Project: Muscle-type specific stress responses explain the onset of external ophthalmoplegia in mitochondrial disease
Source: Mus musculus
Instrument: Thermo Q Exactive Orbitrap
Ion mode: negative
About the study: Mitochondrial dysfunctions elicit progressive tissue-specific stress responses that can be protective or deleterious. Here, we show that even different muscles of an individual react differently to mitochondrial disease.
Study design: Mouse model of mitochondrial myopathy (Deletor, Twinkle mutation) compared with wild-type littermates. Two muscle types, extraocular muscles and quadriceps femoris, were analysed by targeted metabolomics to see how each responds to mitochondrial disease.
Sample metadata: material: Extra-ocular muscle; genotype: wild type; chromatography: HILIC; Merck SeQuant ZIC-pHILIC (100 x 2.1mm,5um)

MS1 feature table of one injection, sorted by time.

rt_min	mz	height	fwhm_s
2.26	350.203	8.6e5	16
2.26	91.649	5.0e5	19
2.28	308.296	9.9e5	23
2.28	229.181	7.4e5	16
2.28	193.091	7.4e5	14
2.30	255.123	2.7e6	19
2.30	327.254	7.3e5	12
2.32	435.251	2.6e6	19
2.32	217.053	2.2e6	14
2.32	315.254	2.0e6	16
2.32	171.139	1.0e6	15
2.32	227.165	9.7e5	15
2.32	185.155	9.4e5	7
2.32	200.174	9.2e5	15
2.32	296.260	8.9e5	20
2.32	253.145	8.9e5	14
2.32	522.283	8.1e5	19
2.32	294.244	7.6e5	17
2.32	414.201	7.4e5	16
2.32	373.296	7.3e5	14
2.32	287.223	7.2e5	15
2.32	178.041	6.5e5	19
2.32	255.160	5.5e5	16
2.34	61.006	4.2e6	5
2.34	329.270	3.3e6	21
2.34	313.239	2.2e6	20
2.34	61.988	1.6e6	30
2.34	213.150	1.4e6	13
2.34	216.056	9.4e5	12
2.34	241.145	8.9e5	17
2.34	187.134	6.4e5	10
2.36	332.237	5.1e6	22
2.36	156.116	1.4e6	13
2.36	330.221	1.2e6	26
2.36	412.203	8.3e5	19
2.36	398.328	8.0e5	15
2.38	278.249	1.3e6	23
2.38	209.095	8.3e5	9
2.38	351.218	7.4e5	17
2.38	215.129	5.6e5	20
2.38	194.082	4.9e5	14
2.38	233.430	4.2e5	14
2.40	268.068	2.1e6	15
2.40	361.151	1.8e6	15
2.40	285.280	9.8e5	13
2.40	400.159	8.5e5	9
2.40	346.216	6.0e5	16
2.40	257.248	4.9e5	9
2.40	271.155	2.9e5	9
2.42	401.291	2.6e6	28
2.42	329.234	8.2e5	14
2.42	171.066	7.1e5	16
2.42	257.176	5.4e5	16
2.42	215.165	4.8e5	15
2.42	324.255	4.0e5	10
2.42	269.139	4.0e5	12
2.44	199.134	1.6e6	14
2.44	390.286	1.6e6	23
2.44	243.233	1.1e6	20
2.44	254.249	6.4e5	20
2.46	524.278	1.5e6	21
2.46	337.331	1.5e6	33
2.46	257.139	8.8e5	14
2.46	330.274	7.2e5	17
2.46	226.181	4.5e5	16
2.47	286.239	2.3e6	19
2.47	201.113	1.9e6	15
2.47	173.118	7.8e5	13
2.47	211.098	7.2e5	10
2.47	461.312	5.5e5	15
2.47	382.193	4.8e5	10
2.47	144.111	3.7e5	10
2.49	419.321	6.6e5	19
2.49	283.136	3.5e5	14
2.49	59.997	2.5e5	30
2.51	314.270	1.4e6	20
2.51	255.339	8.0e5	9
2.51	227.129	7.6e5	24
2.51	489.198	7.0e5	9
2.51	141.092	3.2e5	29
2.53	143.108	3.6e6	16
2.53	244.095	1.5e6	7
2.53	478.294	9.6e5	22
2.53	321.044	7.1e5	12
2.53	323.234	3.8e5	15
2.53	500.278	3.5e5	20
2.53	155.108	3.2e5	16
2.53	102.057	2.2e5	12
2.55	185.119	2.6e6	13
2.55	165.041	1.2e6	17
2.55	142.100	1.0e6	10
2.55	219.176	3.9e5	26
2.59	129.092	1.6e6	13
2.59	312.255	7.7e5	19
2.59	285.207	5.7e5	16
2.59	315.145	3.8e5	15
2.61	217.108	5.3e5	13
2.61	249.171	4.0e5	21
2.61	243.160	4.0e5	13
2.63	187.007	3.7e6	12
2.63	286.079	9.3e5	15
2.63	159.103	8.6e5	19
2.63	288.254	5.5e5	15
2.63	268.203	4.4e5	16
2.63	156.013	2.4e5	9
2.65	213.113	7.3e5	13
2.65	217.145	2.0e5	9
2.67	153.019	7.4e5	21
2.67	175.098	7.3e5	14
2.67	197.082	4.5e5	12
2.67	599.321	3.8e5	6
2.67	514.284	3.8e5	21
2.67	167.108	2.9e5	17
2.67	350.203	2.6e5	9
2.67	235.170	2.5e5	13
2.69	328.250	6.9e5	20
2.69	170.119	4.8e5	22
2.69	452.278	3.6e5	21
2.69	418.245	3.6e5	14
2.69	203.002	3.5e5	10
2.69	245.139	2.6e5	24
2.71	171.103	4.4e6	16
2.71	228.161	1.3e6	10
2.71	384.251	7.8e5	16
2.71	317.161	3.2e5	23
2.73	135.092	1.0e6	9
2.73	195.066	4.7e5	15
2.73	154.064	3.3e5	9
2.73	127.077	3.1e5	14
2.75	61.006	5.1e6	12
2.75	179.071	4.6e6	13
2.75	297.171	8.2e5	9
2.75	341.161	5.5e5	9
2.75	271.191	5.3e5	12
2.75	188.039	3.8e5	8
2.75	199.061	2.8e5	19
2.75	191.129	2.6e5	14
2.77	172.106	5.0e5	14
2.77	260.223	4.4e5	15
2.78	183.103	2.7e6	19
2.78	206.057	2.5e6	10
2.78	300.182	1.0e6	14
2.78	154.087	2.1e5	13
2.80	162.067	3.8e5	13
2.80	243.124	3.6e5	12
2.80	189.113	3.2e5	10
2.80	121.041	1.9e5	20
2.82	115.077	4.5e6	6
2.82	182.046	4.8e5	9
2.82	156.103	3.1e5	7
2.84	129.056	2.3e6	20
2.84	237.125	5.8e5	41
2.84	68.996	4.2e5	8
2.84	197.119	2.4e5	10
2.86	112.986	4.2e6	9
2.86	213.964	2.2e6	10
2.86	145.123	4.6e5	13
2.86	165.092	3.7e5	12
2.86	229.156	2.6e5	15
2.86	75.009	2.1e5	13
2.88	214.145	1.3e6	7
2.88	151.077	3.8e5	15
2.88	120.067	3.4e5	12
2.88	224.062	2.8e5	12
2.88	331.141	1.6e5	14
2.90	172.991	3.1e6	13
2.90	187.098	1.5e6	9
2.90	173.118	1.0e6	8
2.90	202.109	8.4e5	7
2.90	254.116	8.3e5	7
2.90	232.192	8.1e5	7
2.90	206.082	4.7e5	6
2.90	128.586	4.0e5	6
2.90	236.093	3.8e5	7
2.90	149.061	3.7e5	9
2.90	139.076	2.6e5	13
2.90	231.124	2.3e5	7
2.92	199.098	3.5e6	14
2.92	190.145	3.2e6	7
2.92	181.087	2.7e6	7
2.92	128.084	1.6e6	6
2.92	257.176	8.8e5	6
2.92	172.098	7.9e5	7
2.92	168.030	6.1e5	7
2.92	213.077	4.3e5	12
2.92	137.024	3.0e5	7
2.92	407.281	2.6e5	7
2.92	186.122	1.6e5	8
2.94	143.071	4.3e6	6
2.94	131.071	4.1e6	6
2.94	121.030	3.9e6	13
2.94	185.082	3.9e6	6
2.94	151.040	3.6e6	7
2.94	169.087	3.5e6	7
2.94	171.066	3.2e6	6
2.94	158.082	2.9e6	6
2.94	121.077	2.9e6	6
2.94	171.012	2.1e6	6
2.94	243.160	1.6e6	6
2.94	159.103	1.6e6	8
2.94	192.067	1.5e6	6
2.94	158.059	1.1e6	5
2.94	101.061	1.0e6	9
2.94	161.118	7.8e5	7
2.94	164.035	7.0e5	5
2.94	173.082	6.8e5	8
2.94	201.077	5.6e5	7
2.94	215.093	5.0e5	15
2.94	169.123	4.9e5	17
2.94	114.069	4.9e5	5
2.94	115.040	4.4e5	22
2.94	167.071	4.0e5	10
2.94	180.034	3.8e5	6
2.94	277.122	3.7e5	5
2.94	155.071	3.6e5	28
2.94	227.140	3.5e5	6
2.94	236.106	3.5e5	8
2.94	125.061	3.3e5	17
2.94	135.045	3.2e5	10
2.94	187.061	3.2e5	6
2.94	183.066	2.5e5	13
2.94	99.009	2.5e5	10
2.94	141.056	2.2e5	16
2.94	241.145	2.2e5	6
2.94	136.017	2.1e5	6
2.94	229.108	2.0e5	7
2.96	186.114	2.7e6	6
2.96	178.051	1.1e6	5
2.96	145.087	1.1e6	16
2.96	190.055	1.0e6	6
2.96	317.125	9.8e5	6
2.96	264.137	9.2e5	6
2.96	229.145	7.1e5	7
2.96	157.051	5.6e5	6
2.96	200.129	5.4e5	6
2.96	203.093	5.0e5	9
2.96	127.077	4.9e5	6
2.96	159.066	3.4e5	9
2.96	189.077	3.2e5	10
2.96	273.171	2.4e5	7
2.98	103.077	4.1e6	3
2.98	117.056	6.0e5	9
2.98	353.049	3.2e5	6
3.00	60.980	4.3e6	10
3.04	85.030	4.0e5	54
3.06	91.022	3.4e6	7
3.06	60.988	1.9e6	7
3.09	182.979	5.2e5	19
3.09	169.098	3.4e5	31
3.09	116.072	2.1e5	74
3.11	147.066	2.3e5	40
3.11	62.013	2.3e5	20
3.11	242.007	2.2e5	6
3.11	197.082	1.2e5	9
3.13	57.034	3.5e5	41
3.15	96.970	2.5e5	26
3.17	93.019	2.0e5	40
3.21	89.025	4.3e6	42
3.21	60.021	2.8e5	44
3.21	202.109	1.4e5	6
3.23	94.981	5.3e5	19
3.23	71.014	1.5e5	13
3.25	171.139	1.2e5	9
3.27	166.054	1.1e6	71
3.27	104.080	6.3e5	33
3.31	164.036	2.5e5	14
3.31	90.028	2.4e5	21
3.33	218.103	4.1e5	20
3.33	213.078	2.5e5	44
3.33	62.013	2.1e5	12
3.35	87.009	3.4e5	13
3.35	92.022	2.7e5	50
3.37	91.040	2.8e5	37
3.37	90.972	1.7e5	11
3.39	60.943	5.0e5	28
3.41	60.996	1.9e6	5
3.41	187.098	2.3e5	9
3.43	171.139	1.9e5	13
3.45	61.006	5.0e6	20
3.45	293.176	2.1e5	7
3.45	117.020	1.7e5	8
3.46	60.998	1.2e6	12
3.46	130.087	4.2e5	21
3.48	228.205	1.6e5	7
3.50	75.002	2.2e5	16
3.50	173.082	1.9e5	13
3.52	188.986	2.6e6	26
3.52	59.997	2.6e5	41
3.52	242.007	2.5e5	9
3.54	297.244	1.7e5	13
3.56	149.001	4.6e6	42
3.56	91.022	4.4e6	13
3.56	179.012	1.2e6	20
3.56	156.013	2.9e5	46
3.56	187.134	1.7e5	16
3.60	90.028	2.1e5	13
3.60	201.113	1.9e5	28
3.64	75.026	1.3e6	6
3.64	165.041	2.4e5	35
3.66	89.061	1.7e6	46
3.74	84.009	5.6e5	72
3.74	98.026	1.6e5	18
3.76	59.985	7.2e5	42
3.76	74.025	1.1e5	12
3.78	61.012	1.9e5	13
3.80	60.930	2.1e5	36
3.82	183.103	1.7e5	13
3.82	145.087	1.4e5	8
3.82	281.249	1.4e5	16
3.82	103.999	1.3e5	14
3.84	74.992	1.3e6	30
3.84	75.015	2.8e5	22
3.84	171.139	1.4e5	19
3.89	60.981	1.9e6	7
3.89	60.995	1.8e6	7
3.89	60.998	9.0e5	5
3.91	116.929	1.4e5	18
3.93	75.011	1.4e6	13
3.93	228.205	1.5e5	8
3.95	60.980	3.8e6	7
3.95	60.998	7.9e5	11
3.95	157.123	4.7e5	95
4.01	61.005	3.4e6	4
4.01	60.021	1.1e5	7
4.03	75.012	4.0e5	9
4.05	61.006	3.6e6	9
4.05	239.060	2.1e5	13
4.07	205.160	1.0e5	7
4.09	121.030	2.6e6	14
4.09	154.087	2.1e5	29
4.13	171.139	1.1e5	5
4.15	61.005	2.1e6	7
4.15	241.073	6.7e5	7
4.15	168.963	2.5e5	28
4.15	239.140	1.8e5	21
4.15	265.147	1.4e5	17
4.15	163.061	1.2e5	8
4.17	143.071	4.1e6	6
4.17	158.082	3.2e6	6
4.17	159.103	1.9e6	5
4.17	192.067	1.7e6	6
4.17	128.084	1.6e6	5
4.17	353.049	1.6e6	6
4.17	237.124	1.6e6	9
4.17	127.077	1.5e6	5
4.17	185.082	1.3e6	6
4.17	227.140	1.3e6	6
4.17	189.077	1.1e6	5
4.17	201.113	9.6e5	6
4.17	131.035	9.3e5	5
4.17	121.578	9.0e5	5
4.17	187.098	8.9e5	7
4.17	211.018	8.5e5	6
4.17	199.098	7.8e5	6
4.17	145.051	7.0e5	5
4.17	215.093	6.9e5	6
4.17	126.002	6.5e5	6
4.17	257.176	6.4e5	5
4.17	131.071	5.9e5	6
4.17	127.051	5.9e5	6
4.17	101.061	5.5e5	41
4.17	237.091	5.2e5	6
4.17	143.090	5.2e5	5
4.17	157.087	4.9e5	6
4.17	389.193	4.8e5	5
4.17	333.156	4.3e5	5
4.17	201.125	4.3e5	5
4.17	114.937	3.7e5	7
4.17	263.104	3.3e5	5
4.17	175.098	3.0e5	5
4.17	155.071	2.9e5	9
4.17	181.087	2.8e5	7
4.17	127.040	2.6e5	8
4.17	216.124	2.4e5	5
4.17	294.029	2.2e5	5
4.17	101.025	1.8e5	10
4.17	170.119	1.5e5	7
4.17	112.041	1.3e5	9
4.19	157.051	3.7e6	5
4.19	243.160	2.7e6	6
4.19	125.036	2.3e6	6
4.19	174.023	2.3e6	5
4.19	190.055	2.1e6	6
4.19	133.087	2.1e6	5
4.19	144.067	2.1e6	5
4.19	145.087	2.0e6	5
4.19	87.045	1.8e6	5
4.19	126.936	1.6e6	5
4.19	134.047	1.5e6	6
4.19	113.061	1.5e6	5
4.19	188.072	1.5e6	5
4.19	99.009	1.4e6	5
4.19	147.066	1.2e6	5
4.19	176.039	1.2e6	5
4.19	124.991	1.0e6	5
4.19	188.002	9.5e5	5
4.19	159.066	8.5e5	7
4.19	151.040	8.4e5	6
4.19	231.135	8.1e5	5
4.19	233.103	8.1e5	6
